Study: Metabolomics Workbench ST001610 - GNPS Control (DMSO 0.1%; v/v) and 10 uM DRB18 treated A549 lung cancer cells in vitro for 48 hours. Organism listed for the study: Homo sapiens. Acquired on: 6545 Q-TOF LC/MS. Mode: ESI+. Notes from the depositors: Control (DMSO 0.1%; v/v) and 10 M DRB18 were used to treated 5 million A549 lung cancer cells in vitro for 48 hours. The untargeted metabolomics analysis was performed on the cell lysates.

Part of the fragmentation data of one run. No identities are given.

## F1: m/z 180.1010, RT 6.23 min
{"ions": {"180.101": 21, "165.102": 2, "141.959": 2, "141.001": 2, "138.091": 8, "125.095": 2, "123.080": 5, "101.950": 100, "97.969": 16}}

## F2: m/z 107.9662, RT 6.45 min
{"ions": {"107.967": 100, "106.067": 1, "93.013": 1, "86.999": 1, "83.049": 3, "81.070": 3, "80.060": 2}}

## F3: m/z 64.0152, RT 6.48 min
{"ions": {"56.966": 100}}

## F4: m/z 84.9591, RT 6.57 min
{"ions": {"84.960": 100, "70.991": 2, "69.032": 1, "56.943": 2, "55.957": 7}}

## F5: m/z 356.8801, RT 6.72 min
{"ions": {"356.882": 100, "343.150": 5, "342.200": 3, "338.939": 3, "326.941": 4, "324.056": 5, "317.972": 3, "316.882": 4, "306.914": 4, "293.039": 8, "283.995": 4, "274.004": 3, "264.894": 2, "197.073": 7, "171.146": 4, "170.043": 4, "139.035": 5, "128.107": 3, "125.098": 4, "111.080": 4, "107.967": 37, "86.094": 8}}

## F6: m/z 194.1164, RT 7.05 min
{"ions": {"194.117": 100, "179.028": 2, "176.054": 2, "170.993": 2, "153.075": 1, "152.959": 2, "152.109": 2, "151.099": 1, "151.074": 1, "139.037": 4, "138.068": 1, "134.103": 2, "132.953": 1, "123.074": 2, "123.040": 2, "111.088": 2, "109.970": 5, "109.097": 5, "107.965": 3, "107.044": 1, "101.033": 2, "76.044": 1}}

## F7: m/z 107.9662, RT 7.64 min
{"ions": {"107.966": 100, "81.070": 2, "69.071": 6, "67.052": 2, "66.020": 4}}

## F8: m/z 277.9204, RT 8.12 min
{"ions": {"277.921": 100, "263.126": 3, "260.147": 5, "245.143": 6, "243.126": 8, "239.089": 8, "201.108": 4, "192.944": 50, "191.065": 3, "171.087": 4, "169.084": 7, "165.089": 4, "125.090": 3, "125.063": 9, "115.074": 10, "107.965": 53, "101.060": 9, "99.043": 8, "97.066": 3, "76.999": 4, "74.098": 4, "60.053": 4}}

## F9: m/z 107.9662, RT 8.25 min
{"ions": {"107.966": 100, "93.067": 3, "81.067": 1, "69.067": 3, "68.981": 2, "67.051": 1, "65.963": 3}}

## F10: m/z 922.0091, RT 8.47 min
{"ions": {"922.012": 100, "789.980": 3, "697.971": 5, "550.035": 3, "547.267": 4, "136.179": 1}}

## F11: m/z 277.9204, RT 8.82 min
{"ions": {"277.921": 100, "263.158": 4, "262.168": 2, "261.128": 2, "260.142": 3, "248.885": 3, "245.137": 3, "243.155": 3, "243.118": 7, "204.122": 3, "201.109": 3, "192.942": 44, "185.115": 3, "158.962": 3, "122.096": 6, "115.075": 3, "107.967": 43, "101.060": 4, "99.044": 6, "97.067": 5, "76.074": 3, "73.067": 2}}

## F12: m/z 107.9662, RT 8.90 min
{"ions": {"107.966": 100, "106.064": 2, "82.069": 1, "81.067": 1, "77.017": 2, "68.996": 2}}

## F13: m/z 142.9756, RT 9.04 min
{"ions": {"128.082": 5, "117.068": 5, "115.076": 5, "111.044": 8, "109.066": 4, "106.004": 4, "104.007": 5, "102.999": 8, "102.012": 11, "101.950": 100, "100.966": 10, "100.116": 4, "98.962": 9, "85.064": 9, "83.083": 13, "81.068": 6, "71.952": 16, "60.983": 8, "59.940": 14, "58.943": 6, "57.935": 5, "55.958": 5}}

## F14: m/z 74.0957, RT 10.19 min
{"ions": {"74.096": 100, "59.071": 4, "59.034": 4, "58.065": 2, "58.029": 5, "57.050": 2, "57.035": 1, "56.940": 1, "56.049": 4, "53.520": 2, "51.022": 10}}

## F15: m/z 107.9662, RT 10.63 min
{"ions": {"107.966": 100, "83.000": 2, "81.067": 1}}

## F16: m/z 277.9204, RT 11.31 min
{"ions": {"277.922": 96, "263.160": 3, "262.203": 2, "246.937": 2, "243.121": 3, "243.085": 3, "201.109": 7, "192.944": 42, "185.111": 2, "158.959": 3, "131.069": 2, "122.096": 6, "116.080": 2, "115.072": 4, "107.967": 100, "101.057": 3, "97.065": 4}}

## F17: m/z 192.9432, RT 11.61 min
{"ions": {"192.944": 47, "177.122": 3, "177.089": 5, "160.005": 3, "155.055": 2, "123.081": 2, "108.965": 2, "107.966": 100}}

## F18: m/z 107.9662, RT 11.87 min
{"ions": {"107.967": 100, "82.066": 2, "68.984": 2}}

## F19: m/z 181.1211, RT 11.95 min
{"ions": {"141.959": 4, "137.097": 4, "136.074": 3, "125.105": 3, "125.092": 6, "124.083": 5, "123.113": 5, "123.080": 70, "121.100": 9, "119.084": 4, "109.065": 5, "101.949": 100, "100.933": 3, "99.969": 10, "98.961": 5, "97.968": 22, "97.062": 6, "95.085": 4, "83.087": 4, "69.068": 5, "61.029": 5, "57.032": 5}}

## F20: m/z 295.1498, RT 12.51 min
{"ions": {"295.149": 100, "235.131": 21, "223.095": 22, "209.078": 27, "207.099": 23, "197.077": 20, "181.077": 19, "179.070": 23, "165.085": 31, "139.071": 20, "139.037": 27, "137.053": 21, "125.057": 23, "123.082": 47, "123.039": 58, "119.084": 22, "109.099": 25, "107.966": 55, "99.044": 35, "97.062": 25, "74.096": 81, "62.980": 24}}

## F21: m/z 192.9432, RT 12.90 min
{"ions": {"192.945": 37, "107.966": 100, "99.044": 3, "59.060": 2}}

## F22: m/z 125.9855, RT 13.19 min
{"ions": {"125.986": 49, "118.940": 2, "111.080": 3, "109.064": 2, "100.959": 3, "99.968": 16, "99.037": 4, "98.962": 6, "96.960": 9, "86.963": 4, "85.067": 3, "84.960": 100, "83.087": 7, "81.070": 3, "71.930": 5}}

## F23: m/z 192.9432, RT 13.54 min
{"ions": {"192.944": 30, "164.081": 2, "152.948": 3, "121.057": 3, "107.967": 100}}

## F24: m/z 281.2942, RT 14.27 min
{"ions": {"281.293": 100, "223.096": 8, "210.078": 7, "209.080": 14, "163.077": 7, "123.118": 9, "123.078": 14, "123.040": 15, "121.102": 12, "118.120": 8, "111.077": 8, "111.044": 11, "109.064": 7, "108.992": 7, "107.084": 11, "97.061": 6, "86.091": 6, "83.086": 17, "83.048": 9, "81.068": 9, "58.063": 6, "55.055": 7}}

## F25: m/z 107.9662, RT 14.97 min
{"ions": {"107.966": 100, "82.015": 3, "81.070": 2, "78.085": 2, "61.003": 1}}

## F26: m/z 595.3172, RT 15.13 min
{"ions": {"309.198": 35, "295.150": 48, "283.018": 44, "265.136": 35, "253.141": 35, "237.107": 38, "235.130": 45, "221.111": 44, "195.099": 68, "181.089": 41, "179.065": 43, "157.088": 36, "153.049": 46, "151.074": 54, "137.058": 67, "123.080": 81, "123.043": 97, "122.096": 79, "121.057": 36, "111.079": 44, "107.967": 100, "97.063": 51}}

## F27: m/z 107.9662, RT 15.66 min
{"ions": {"107.967": 100, "81.070": 1, "67.052": 3, "66.017": 6}}

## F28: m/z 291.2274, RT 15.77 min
{"ions": {"291.229": 100, "221.991": 5, "221.111": 7, "175.106": 6, "169.084": 7, "158.962": 6, "132.989": 10, "123.117": 8, "123.042": 6, "121.099": 8, "121.060": 7, "115.075": 6, "113.056": 9, "111.043": 8, "109.100": 10, "98.071": 5, "95.048": 6, "90.978": 10, "74.096": 11, "71.086": 6, "57.069": 7, "55.054": 9}}

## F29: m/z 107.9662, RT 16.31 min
{"ions": {"107.967": 100, "89.057": 2, "69.071": 7, "68.981": 2, "67.053": 2, "66.020": 1, "55.052": 2}}

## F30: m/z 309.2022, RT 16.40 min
{"ions": {"309.201": 90, "291.186": 39, "251.127": 37, "247.056": 37, "183.059": 38, "181.080": 91, "175.953": 39, "155.082": 38, "149.018": 61, "142.939": 56, "137.059": 62, "125.018": 52, "123.079": 75, "123.041": 77, "121.066": 44, "111.118": 56, "109.102": 71, "97.099": 40, "91.054": 85, "90.977": 100, "69.068": 70, "57.069": 82}}

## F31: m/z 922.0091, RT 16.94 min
{"ions": {"922.006": 100, "897.747": 17, "839.529": 20, "737.476": 15, "497.256": 26, "447.360": 23, "443.450": 15, "409.204": 28, "368.417": 20, "313.126": 28, "284.332": 38, "233.148": 29, "223.100": 22, "201.008": 18, "159.063": 18, "153.095": 22, "143.065": 19, "131.069": 16, "122.095": 57, "101.064": 15, "59.044": 15, "57.034": 20}}

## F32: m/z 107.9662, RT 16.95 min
{"ions": {"107.966": 100, "106.066": 2, "82.072": 2, "81.066": 4, "71.052": 2, "69.069": 2, "66.017": 3, "55.053": 3}}

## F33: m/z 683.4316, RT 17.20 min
{"ions": {"683.429": 100, "667.550": 2, "661.117": 3, "652.921": 3, "647.541": 2, "284.328": 2, "253.174": 2, "240.961": 2, "225.181": 2, "156.109": 4, "122.095": 3, "111.080": 2}}

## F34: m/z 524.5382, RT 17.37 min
{"ions": {"524.538": 100, "510.433": 3, "509.489": 5, "508.281": 3, "507.462": 5, "507.399": 4, "507.295": 3, "441.211": 3, "374.306": 3, "245.132": 4, "200.237": 5, "131.065": 4, "122.096": 4}}

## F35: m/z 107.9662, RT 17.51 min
{"ions": {"107.967": 100, "83.083": 1, "82.075": 1, "81.069": 6, "78.987": 3, "69.068": 7, "68.978": 3, "67.052": 4, "66.020": 2}}

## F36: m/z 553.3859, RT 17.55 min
{"ions": {"553.388": 100, "538.496": 1, "535.487": 1, "535.454": 2, "521.423": 1, "371.103": 3, "324.178": 1, "313.178": 3, "197.114": 2, "143.099": 1, "123.098": 1, "122.096": 1, "116.074": 1, "102.126": 2, "99.085": 1}}

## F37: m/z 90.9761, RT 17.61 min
{"ions": {"90.976": 100, "73.952": 1, "70.990": 1, "69.995": 3, "65.004": 1, "62.988": 2}}

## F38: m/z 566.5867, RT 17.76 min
{"ions": {"566.588": 100, "507.282": 1, "483.320": 1, "357.061": 2, "356.075": 1, "355.065": 3, "317.175": 1, "279.119": 1, "252.142": 1, "197.141": 1, "187.093": 2, "173.074": 2, "137.132": 1, "115.057": 2, "100.962": 1, "86.093": 2, "85.100": 2, "74.095": 2, "69.070": 1, "61.083": 2, "60.077": 2, "55.054": 1}}

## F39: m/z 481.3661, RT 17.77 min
{"ions": {"427.157": 38, "397.203": 40, "351.179": 48, "344.187": 38, "165.049": 58, "155.047": 41, "141.034": 52, "139.017": 47, "133.098": 51, "123.116": 62, "123.041": 85, "115.072": 43, "109.096": 44, "107.967": 42, "100.966": 100, "97.064": 38, "81.030": 100, "74.096": 44, "71.086": 53, "58.073": 39, "57.070": 83, "55.052": 39}}

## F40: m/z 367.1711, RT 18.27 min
{"ions": {"367.170": 100, "351.929": 4, "351.197": 4, "349.107": 3, "337.942": 4, "335.914": 3, "329.948": 4, "327.900": 5, "327.878": 4, "326.850": 3, "312.049": 4, "303.904": 3, "293.960": 6, "293.904": 5, "280.830": 4, "210.115": 3, "198.079": 6, "137.056": 6, "127.081": 4, "107.964": 7, "99.042": 4, "74.098": 3}}

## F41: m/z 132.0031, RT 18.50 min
{"ions": {"132.004": 100, "116.028": 20, "114.946": 4, "107.048": 4, "107.001": 5, "106.004": 39, "105.953": 4, "104.951": 5, "103.953": 10, "103.013": 4, "101.941": 10, "99.922": 5, "93.013": 11, "90.977": 5, "90.905": 5, "90.066": 9, "88.014": 10, "86.093": 7, "85.945": 6, "75.935": 11, "75.922": 3, "55.018": 7}}

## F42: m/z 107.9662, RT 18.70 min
{"ions": {"107.967": 100, "105.068": 3, "93.000": 4, "83.083": 4, "83.053": 1, "82.953": 1, "81.943": 1, "81.067": 7, "79.009": 4, "77.017": 1, "68.982": 10, "66.017": 3}}

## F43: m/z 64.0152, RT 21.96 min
{"ions": {"64.016": 100, "53.521": 4, "53.056": 1, "53.017": 26}}

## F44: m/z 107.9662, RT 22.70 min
{"ions": {"107.966": 100, "88.036": 1, "88.006": 5, "87.939": 10, "81.937": 25, "79.938": 5, "69.936": 1, "68.986": 2, "68.964": 8, "66.017": 12, "55.945": 3}}

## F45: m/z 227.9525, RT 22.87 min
{"ions": {"227.953": 13, "211.000": 3, "209.972": 3, "197.942": 3, "193.973": 5, "190.004": 5, "189.967": 8, "188.981": 7, "188.926": 5, "187.992": 10, "186.992": 3, "186.960": 5, "186.924": 7, "185.948": 2, "184.002": 16, "169.082": 4, "167.018": 6, "158.961": 5, "146.971": 2, "64.016": 100}}

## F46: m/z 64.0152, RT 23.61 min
{"ions": {"64.015": 100, "60.690": 2, "53.516": 7, "53.018": 17, "52.957": 2, "52.322": 2, "51.998": 5}}

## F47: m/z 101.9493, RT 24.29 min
{"ions": {"101.950": 100, "99.893": 1, "86.097": 1, "82.019": 3, "76.934": 1, "75.973": 6, "75.932": 3, "72.986": 4, "71.951": 2, "64.015": 4, "61.008": 4, "60.986": 3, "60.047": 1, "58.066": 2, "55.956": 1}}

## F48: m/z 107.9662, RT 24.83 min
{"ions": {"107.967": 100, "84.077": 4, "81.937": 11, "81.073": 1, "79.000": 1, "70.936": 1, "68.980": 4, "66.020": 2, "61.010": 2, "51.986": 3}}

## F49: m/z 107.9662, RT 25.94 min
{"ions": {"107.967": 100, "93.013": 6, "92.999": 2, "84.010": 1, "81.937": 10, "80.939": 2, "78.997": 9, "73.055": 1, "68.981": 3, "67.023": 3, "66.017": 2, "60.972": 2}}

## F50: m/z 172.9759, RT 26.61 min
{"ions": {"172.976": 100, "158.002": 18, "155.995": 3, "146.971": 3, "143.969": 5, "142.987": 5, "142.966": 20, "133.976": 5, "133.961": 3, "133.932": 7, "132.990": 4, "132.005": 8, "131.950": 9, "131.933": 3, "126.972": 39, "125.983": 4, "125.963": 4, "124.954": 5, "110.006": 5, "101.940": 9, "96.962": 12, "62.983": 6}}

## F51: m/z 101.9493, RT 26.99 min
{"ions": {"101.949": 100, "84.960": 3, "75.971": 1, "75.000": 6, "74.098": 2, "71.951": 1, "64.018": 3, "61.032": 1, "61.008": 11, "60.986": 3}}

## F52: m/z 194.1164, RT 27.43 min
{"ions": {"194.117": 74, "177.964": 5, "138.967": 9, "137.052": 4, "136.047": 10, "135.044": 100, "133.965": 2, "126.951": 6, "122.969": 3, "113.941": 3, "110.959": 6, "107.049": 2, "101.947": 6, "90.979": 5, "89.057": 2, "84.959": 2, "82.013": 5, "74.098": 5, "60.985": 2, "58.960": 10, "58.064": 34, "55.016": 9}}

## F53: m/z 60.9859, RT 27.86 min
{"ions": {"61.040": 100, "61.007": 10, "60.081": 2, "60.044": 58}}

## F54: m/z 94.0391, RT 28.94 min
{"ions": {"94.040": 100, "84.978": 2, "76.946": 1, "73.002": 6, "69.997": 3, "69.065": 2, "68.982": 20, "68.049": 5, "67.075": 1, "67.055": 5, "53.018": 9}}

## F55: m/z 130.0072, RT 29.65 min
{"ions": {"130.008": 100, "112.953": 3, "111.044": 1, "103.955": 4, "103.000": 2, "101.940": 5, "100.955": 3, "100.931": 1, "99.925": 1, "99.047": 1, "97.969": 2, "96.962": 2, "88.981": 6, "88.952": 9, "88.014": 7, "87.968": 1, "86.016": 3, "84.959": 7, "74.935": 2, "55.935": 1}}

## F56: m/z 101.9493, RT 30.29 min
{"ions": {"101.950": 100, "81.943": 3, "75.972": 6, "74.929": 1, "73.928": 1, "72.983": 2, "72.960": 3, "71.954": 1, "64.016": 2, "62.980": 4, "61.004": 1, "60.986": 4}}

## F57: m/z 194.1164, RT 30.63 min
{"ions": {"194.118": 70, "179.987": 2, "138.962": 3, "136.046": 16, "135.044": 100, "134.941": 3, "126.006": 5, "121.869": 4, "113.942": 3, "110.975": 6, "110.959": 6, "109.964": 2, "108.963": 5, "107.050": 11, "101.948": 12, "84.961": 9, "82.015": 4, "77.037": 5, "76.968": 3, "69.951": 3, "59.073": 6, "58.064": 46}}

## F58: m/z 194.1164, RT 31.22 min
{"ions": {"194.117": 54, "152.899": 4, "149.978": 4, "149.068": 4, "138.963": 9, "136.049": 6, "135.043": 100, "133.102": 3, "130.965": 3, "123.092": 3, "122.969": 3, "122.059": 4, "113.941": 3, "107.050": 8, "101.950": 3, "93.069": 4, "92.966": 5, "74.095": 4, "72.081": 3, "59.073": 4, "58.064": 30, "57.034": 4}}

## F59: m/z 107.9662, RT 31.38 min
{"ions": {"107.966": 100, "106.065": 2, "102.023": 1, "93.014": 4, "88.981": 1, "87.964": 2, "81.937": 7, "80.943": 3, "72.936": 2, "69.995": 3, "68.981": 4, "66.019": 8, "58.959": 4}}
